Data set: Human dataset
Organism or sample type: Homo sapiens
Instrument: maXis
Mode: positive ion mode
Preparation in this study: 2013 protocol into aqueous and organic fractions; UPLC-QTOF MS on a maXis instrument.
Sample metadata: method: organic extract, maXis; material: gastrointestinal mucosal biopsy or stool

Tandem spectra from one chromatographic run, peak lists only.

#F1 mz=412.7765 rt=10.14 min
124.998 [24]; 319.193 [99]; 337.203 [84]; 338.207 [25]; 339.133 [37]; 339.220 [40]; 348.138 [31]; 348.660 [34]; 355.212 [29]; 357.148 [100]; 360.248 [26]; 366.156 [24]; 369.167 [24]; 371.219 [28]

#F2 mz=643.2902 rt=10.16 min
184.074 [4]; 195.054 [3]; 205.031 [3]; 306.905 [3]; 341.126 [3]; 371.226 [5]; 375.172 [3]; 398.224 [3]; 501.758 [3]; 530.227 [3]; 579.389 [3]; 588.648 [3]; 623.311 [3]; 643.289 [100]

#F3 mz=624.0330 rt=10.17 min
351.958 [2]; 393.967 [4]; 413.975 [2]; 433.153 [3]; 455.984 [3]; 475.992 [4]; 477.987 [6]; 540.005 [16]; 541.006 [2]; 558.016 [5]; 621.309 [14]; 622.028 [100]; 622.311 [7]; 624.029 [3]

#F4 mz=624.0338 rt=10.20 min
331.954 [2]; 393.969 [5]; 413.977 [2]; 415.971 [2]; 455.986 [3]; 475.994 [4]; 477.988 [5]; 540.005 [13]; 541.006 [2]; 558.015 [6]; 621.307 [2]; 622.029 [100]; 622.313 [2]; 624.036 [3]

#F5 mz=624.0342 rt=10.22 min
289.944 [2]; 393.973 [4]; 413.977 [3]; 415.971 [2]; 455.988 [3]; 475.994 [4]; 477.989 [5]; 540.006 [14]; 541.009 [2]; 558.013 [4]; 621.309 [2]; 622.030 [100]; 622.309 [2]; 624.031 [4]

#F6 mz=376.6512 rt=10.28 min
132.092 [11]; 133.100 [12]; 147.116 [100]; 148.120 [20]; 161.132 [15]; 189.168 [15]; 206.973 [21]; 216.898 [12]; 249.078 [10]; 251.015 [11]; 269.020 [17]; 280.068 [11]; 280.093 [14]; 347.281 [10]

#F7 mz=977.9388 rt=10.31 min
581.243 [5]; 582.245 [3]; 637.304 [12]; 638.310 [5]; 639.309 [1]; 659.288 [100]; 660.290 [42]; 661.292 [11]; 662.299 [2]; 677.298 [2]; 700.313 [4]; 701.318 [2]; 974.429 [2]; 975.430 [1]

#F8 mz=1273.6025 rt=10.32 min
393.084 [3]; 525.180 [6]; 526.181 [1]; 581.241 [47]; 582.244 [14]; 583.245 [2]; 584.248 [1]; 637.209 [1]; 637.305 [100]; 638.308 [40]; 639.306 [10]; 640.309 [1]

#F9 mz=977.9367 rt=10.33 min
147.117 [2]; 581.240 [6]; 582.240 [2]; 637.305 [11]; 638.306 [4]; 639.309 [2]; 659.285 [100]; 660.290 [40]; 661.291 [9]; 662.289 [2]; 677.298 [3]; 700.311 [5]; 974.920 [2]; 975.948 [1]

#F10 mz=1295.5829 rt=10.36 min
184.072 [5]; 544.733 [5]; 567.717 [4]; 578.197 [4]; 637.301 [8]; 638.312 [4]; 659.285 [100]; 659.378 [5]; 659.885 [6]; 660.291 [53]; 660.445 [6]; 661.290 [10]; 978.399 [4]; 1295.577 [4]

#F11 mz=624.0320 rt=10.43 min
290.926 [1]; 331.951 [2]; 351.958 [2]; 393.971 [4]; 413.976 [3]; 415.973 [3]; 455.986 [3]; 475.994 [4]; 477.988 [7]; 540.004 [13]; 541.009 [2]; 558.014 [5]; 622.028 [100]; 624.031 [3]

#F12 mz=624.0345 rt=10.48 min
269.935 [2]; 331.955 [2]; 351.960 [2]; 393.971 [5]; 413.979 [3]; 415.972 [2]; 455.987 [4]; 475.992 [4]; 477.990 [6]; 540.007 [16]; 541.013 [3]; 558.016 [6]; 622.032 [100]; 624.034 [3]

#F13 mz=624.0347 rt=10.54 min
331.954 [2]; 351.960 [2]; 393.972 [4]; 413.976 [3]; 416.958 [1]; 455.985 [3]; 457.981 [1]; 475.994 [4]; 477.989 [5]; 540.006 [15]; 541.009 [3]; 558.017 [6]; 622.030 [100]; 624.034 [3]

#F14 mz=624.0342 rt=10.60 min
289.944 [1]; 331.954 [2]; 351.960 [2]; 393.971 [4]; 413.978 [3]; 415.972 [3]; 455.988 [4]; 475.995 [4]; 477.989 [6]; 540.007 [14]; 541.005 [2]; 558.018 [6]; 622.031 [100]; 624.031 [3]

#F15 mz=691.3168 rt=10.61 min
184.073 [5]; 185.074 [4]; 193.125 [4]; 221.053 [3]; 250.970 [3]; 428.224 [3]; 434.710 [4]; 477.995 [4]; 507.717 [3]; 636.258 [4]; 656.274 [4]; 676.676 [3]; 689.429 [4]; 691.315 [100]

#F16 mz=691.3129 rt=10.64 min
173.101 [4]; 184.077 [6]; 223.093 [4]; 226.950 [3]; 266.923 [4]; 347.227 [3]; 412.946 [4]; 469.111 [3]; 478.318 [4]; 489.298 [4]; 506.372 [3]; 557.965 [4]; 677.352 [4]; 691.314 [100]

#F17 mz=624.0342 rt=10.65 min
289.943 [1]; 331.952 [2]; 351.960 [1]; 393.969 [3]; 413.976 [2]; 415.974 [2]; 455.986 [4]; 475.993 [2]; 477.988 [5]; 540.007 [14]; 541.010 [2]; 558.018 [5]; 622.030 [100]; 624.034 [3]

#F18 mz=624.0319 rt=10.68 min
331.955 [2]; 351.959 [2]; 373.959 [2]; 393.969 [3]; 413.975 [2]; 415.972 [3]; 455.987 [4]; 475.995 [3]; 477.990 [6]; 540.004 [13]; 541.006 [2]; 558.014 [5]; 622.029 [100]; 624.035 [3]

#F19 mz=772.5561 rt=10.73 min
126.004 [4]; 184.073 [100]; 185.076 [5]; 313.264 [6]; 339.294 [8]; 381.747 [4]; 398.805 [4]; 494.188 [5]; 565.556 [4]; 591.534 [5]; 631.561 [13]; 632.570 [4]; 756.543 [4]; 772.550 [10]

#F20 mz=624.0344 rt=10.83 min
331.952 [3]; 351.960 [2]; 393.971 [3]; 413.977 [3]; 415.974 [2]; 455.986 [4]; 457.985 [2]; 475.993 [4]; 477.988 [7]; 540.006 [15]; 541.007 [3]; 558.016 [6]; 622.030 [100]; 624.036 [3]

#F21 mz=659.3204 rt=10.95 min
101.026 [9]; 117.061 [6]; 136.053 [4]; 140.061 [7]; 184.075 [8]; 264.272 [5]; 356.838 [5]; 378.921 [5]; 467.302 [5]; 496.110 [5]; 502.327 [4]; 507.353 [5]; 657.389 [4]; 659.324 [100]

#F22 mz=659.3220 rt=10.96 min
121.073 [3]; 125.000 [6]; 149.093 [4]; 157.987 [4]; 184.075 [8]; 204.084 [3]; 229.137 [4]; 256.896 [3]; 279.011 [4]; 315.164 [4]; 322.394 [3]; 367.883 [4]; 640.374 [4]; 659.323 [100]

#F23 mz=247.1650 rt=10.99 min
100.973 [8]; 101.950 [8]; 106.064 [8]; 107.064 [9]; 124.086 [100]; 125.093 [12]; 134.982 [8]; 138.054 [8]; 148.085 [24]; 165.110 [30]; 166.103 [9]; 175.107 [9]; 190.132 [10]; 205.177 [8]

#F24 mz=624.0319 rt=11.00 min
289.940 [1]; 290.927 [1]; 331.951 [3]; 393.969 [3]; 413.975 [3]; 415.969 [2]; 455.987 [3]; 475.993 [3]; 477.987 [6]; 540.005 [12]; 541.006 [2]; 558.015 [4]; 622.028 [100]; 624.029 [3]

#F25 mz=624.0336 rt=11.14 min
331.951 [2]; 393.969 [5]; 395.964 [2]; 413.977 [2]; 415.972 [2]; 455.987 [4]; 457.983 [2]; 475.995 [4]; 477.990 [6]; 540.006 [14]; 541.007 [2]; 558.014 [5]; 622.029 [100]; 624.032 [4]

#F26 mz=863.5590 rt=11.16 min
125.000 [11]; 184.072 [37]; 189.171 [10]; 263.241 [11]; 264.256 [11]; 267.279 [11]; 283.019 [67]; 297.993 [12]; 315.938 [11]; 505.968 [11]; 603.533 [100]; 604.541 [62]; 605.541 [26]; 675.626 [12]

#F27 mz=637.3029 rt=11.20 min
121.106 [5]; 147.115 [16]; 184.069 [12]; 185.073 [8]; 210.976 [6]; 215.142 [7]; 258.064 [5]; 271.200 [9]; 449.149 [39]; 450.150 [9]; 563.920 [6]; 581.246 [12]; 616.996 [6]; 637.305 [100]

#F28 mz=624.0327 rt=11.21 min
290.926 [2]; 331.953 [2]; 351.960 [2]; 393.968 [4]; 413.975 [2]; 415.970 [2]; 455.984 [2]; 457.983 [1]; 475.992 [4]; 477.989 [6]; 540.005 [12]; 558.013 [5]; 622.029 [100]; 624.033 [3]

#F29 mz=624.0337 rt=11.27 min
289.938 [1]; 331.953 [2]; 351.958 [2]; 393.970 [4]; 413.979 [3]; 415.973 [2]; 455.988 [3]; 475.992 [3]; 477.990 [6]; 540.005 [15]; 541.009 [3]; 558.015 [4]; 622.029 [100]; 624.033 [2]

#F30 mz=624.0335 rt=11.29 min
289.944 [2]; 331.951 [2]; 351.960 [2]; 393.969 [4]; 413.976 [2]; 415.970 [2]; 455.988 [4]; 475.993 [3]; 477.986 [5]; 540.008 [15]; 541.005 [3]; 558.014 [5]; 622.030 [100]; 624.031 [3]

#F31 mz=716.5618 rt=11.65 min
155.111 [11]; 184.073 [72]; 212.218 [9]; 252.266 [20]; 264.266 [100]; 265.266 [38]; 282.278 [17]; 518.490 [48]; 519.494 [13]; 520.516 [12]; 536.500 [20]; 577.508 [9]; 589.884 [9]; 698.560 [14]

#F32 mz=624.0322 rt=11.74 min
289.941 [3]; 331.952 [3]; 333.947 [2]; 393.971 [4]; 413.977 [2]; 415.971 [4]; 455.988 [4]; 475.994 [3]; 477.988 [6]; 540.005 [13]; 541.010 [2]; 558.016 [5]; 622.029 [100]; 624.031 [3]

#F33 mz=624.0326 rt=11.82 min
269.936 [2]; 331.952 [2]; 351.959 [2]; 393.969 [4]; 413.981 [2]; 415.973 [3]; 455.988 [2]; 475.993 [4]; 477.990 [8]; 540.005 [14]; 541.010 [2]; 558.017 [4]; 622.031 [100]; 624.032 [3]

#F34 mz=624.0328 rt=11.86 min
331.954 [2]; 353.954 [2]; 373.961 [1]; 393.969 [4]; 413.977 [2]; 415.972 [2]; 455.989 [3]; 475.994 [3]; 477.990 [6]; 540.006 [14]; 541.009 [2]; 558.017 [5]; 622.030 [100]; 624.033 [3]

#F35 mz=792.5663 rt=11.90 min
109.099 [7]; 111.115 [5]; 184.072 [48]; 185.075 [6]; 265.250 [10]; 267.266 [5]; 339.285 [5]; 341.303 [7]; 352.282 [10]; 354.295 [4]; 355.307 [4]; 605.548 [100]; 606.553 [46]; 607.551 [13]

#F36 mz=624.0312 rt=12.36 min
331.953 [2]; 351.961 [2]; 393.973 [4]; 413.973 [2]; 415.974 [2]; 455.987 [3]; 457.985 [1]; 475.992 [3]; 477.987 [5]; 540.006 [14]; 541.008 [2]; 558.016 [4]; 622.029 [100]; 624.034 [2]

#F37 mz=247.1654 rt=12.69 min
107.060 [6]; 124.087 [100]; 125.093 [17]; 147.056 [6]; 148.088 [40]; 150.100 [7]; 165.079 [6]; 165.112 [19]; 174.110 [7]; 177.112 [7]; 178.101 [8]; 189.116 [6]; 192.127 [6]; 206.133 [10]

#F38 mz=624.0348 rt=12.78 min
269.936 [2]; 331.952 [2]; 351.959 [2]; 393.970 [3]; 413.980 [2]; 415.971 [2]; 455.985 [3]; 475.994 [3]; 477.990 [6]; 540.006 [19]; 541.009 [3]; 558.014 [6]; 622.030 [100]; 624.039 [3]

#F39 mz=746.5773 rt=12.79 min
95.086 [7]; 125.002 [5]; 184.073 [100]; 185.077 [13]; 359.256 [5]; 361.274 [16]; 387.290 [7]; 390.277 [6]; 603.528 [12]; 604.546 [5]; 605.552 [10]; 605.632 [5]; 606.555 [5]; 746.574 [5]

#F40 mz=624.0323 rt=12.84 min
331.952 [1]; 351.959 [1]; 353.954 [1]; 393.970 [4]; 413.975 [3]; 415.971 [2]; 455.987 [3]; 475.993 [4]; 477.989 [5]; 540.006 [17]; 541.010 [3]; 558.013 [7]; 622.028 [100]; 624.029 [3]

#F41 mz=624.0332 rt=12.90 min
289.942 [2]; 329.954 [1]; 331.953 [2]; 351.958 [1]; 393.969 [5]; 413.974 [2]; 455.988 [3]; 475.992 [1]; 477.988 [6]; 540.004 [15]; 541.007 [2]; 558.014 [5]; 622.028 [100]; 624.028 [3]

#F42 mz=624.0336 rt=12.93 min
269.939 [2]; 333.949 [1]; 393.969 [3]; 413.975 [1]; 415.972 [3]; 455.987 [3]; 475.991 [4]; 477.986 [5]; 540.005 [14]; 541.007 [2]; 558.017 [5]; 559.022 [2]; 622.029 [100]; 624.032 [2]

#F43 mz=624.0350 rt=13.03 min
289.943 [1]; 331.953 [2]; 351.956 [2]; 393.970 [4]; 413.976 [2]; 415.972 [3]; 455.985 [3]; 475.993 [3]; 477.988 [5]; 540.006 [14]; 541.003 [2]; 558.015 [5]; 622.029 [100]; 624.034 [3]

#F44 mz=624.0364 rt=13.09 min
274.931 [1]; 287.944 [1]; 291.936 [2]; 331.954 [2]; 393.972 [4]; 413.979 [3]; 415.973 [2]; 455.986 [5]; 475.995 [5]; 477.990 [5]; 540.008 [11]; 558.014 [5]; 622.030 [100]; 624.032 [3]

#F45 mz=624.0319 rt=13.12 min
289.939 [1]; 331.954 [2]; 351.961 [2]; 393.972 [2]; 413.975 [3]; 415.971 [3]; 455.985 [3]; 475.991 [4]; 477.985 [6]; 540.002 [14]; 541.005 [2]; 558.014 [6]; 622.027 [100]; 624.033 [4]

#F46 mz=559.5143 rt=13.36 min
107.964 [3]; 158.964 [3]; 167.041 [4]; 170.028 [3]; 225.106 [3]; 255.107 [3]; 262.254 [4]; 280.047 [3]; 285.821 [3]; 288.005 [3]; 298.963 [3]; 303.224 [3]; 517.370 [3]; 559.517 [100]

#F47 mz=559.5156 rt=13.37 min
107.980 [3]; 175.033 [3]; 184.889 [3]; 208.216 [3]; 224.057 [3]; 226.953 [3]; 243.087 [3]; 252.124 [3]; 284.822 [3]; 310.310 [3]; 366.976 [3]; 446.728 [3]; 515.430 [3]; 559.514 [100]

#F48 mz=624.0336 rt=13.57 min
329.963 [2]; 331.960 [2]; 351.957 [2]; 353.957 [3]; 393.971 [4]; 413.977 [4]; 455.989 [3]; 475.995 [4]; 477.991 [8]; 540.006 [17]; 541.005 [3]; 558.017 [5]; 622.032 [100]; 624.036 [3]

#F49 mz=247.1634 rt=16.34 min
107.059 [6]; 124.086 [100]; 125.090 [6]; 148.085 [28]; 149.086 [2]; 165.111 [13]; 189.112 [5]; 206.137 [2]

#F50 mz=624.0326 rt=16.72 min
331.951 [1]; 351.959 [1]; 353.956 [1]; 393.970 [3]; 413.977 [2]; 415.973 [2]; 455.986 [3]; 475.993 [4]; 477.987 [5]; 540.006 [14]; 541.008 [2]; 558.015 [4]; 622.029 [100]; 624.034 [2]

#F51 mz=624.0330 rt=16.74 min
289.943 [1]; 331.954 [2]; 351.961 [1]; 393.970 [3]; 413.975 [2]; 415.973 [2]; 455.986 [3]; 475.995 [4]; 477.990 [5]; 540.005 [14]; 541.009 [2]; 558.016 [4]; 622.030 [100]; 624.033 [3]

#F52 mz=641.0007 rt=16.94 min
214.912 [77]; 230.903 [61]; 248.897 [79]; 268.928 [91]; 271.933 [53]; 274.957 [64]; 402.868 [55]; 412.326 [55]; 492.171 [85]; 590.353 [72]; 601.234 [92]; 602.025 [100]; 602.177 [55]; 619.961 [75]
